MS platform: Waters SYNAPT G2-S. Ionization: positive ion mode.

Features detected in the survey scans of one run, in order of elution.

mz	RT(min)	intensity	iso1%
476.079	10.18	5.5e2	85
294.970	10.18	5.5e2	-
311.102	10.20	2.3e3	-
176.020	10.20	1.4e3	-
297.996	10.20	9.9e2	-
245.123	10.20	9.5e2	-
250.980	10.20	9.1e2	-
168.032	10.20	8.5e2	-
333.071	10.20	6.5e2	-
144.031	10.20	5.4e2	-
296.994	10.22	2.4e3	-
213.037	10.22	1.2e3	-
140.056	10.22	8.9e2	-
215.003	10.22	8.9e2	-
759.129	10.22	7.0e2	53
477.079	10.22	6.6e2	-
225.010	10.22	6.0e2	-
323.005	10.22	5.7e2	-
143.019	10.22	5.6e2	-
206.990	10.22	5.2e2	-
101.008	10.24	1.5e3	-
192.014	10.24	1.2e3	-
489.029	10.24	9.5e2	-
257.014	10.24	9.4e2	30
170.035	10.24	7.9e2	-
153.003	10.24	6.7e2	-
835.128	10.24	6.1e2	55
278.026	10.24	5.8e2	-
740.157	10.24	5.8e2	50
141.052	10.24	5.7e2	-
242.104	10.24	5.3e2	-
274.041	10.26	8.2e2	-
837.015	10.26	7.5e2	-
833.229	10.26	7.1e2	-
229.103	10.26	5.9e2	-
334.950	10.26	5.0e2	-
739.157	10.28	2.1e3	19
142.035	10.28	1.0e3	-
357.016	10.28	1.0e3	-
171.026	10.28	8.4e2	-
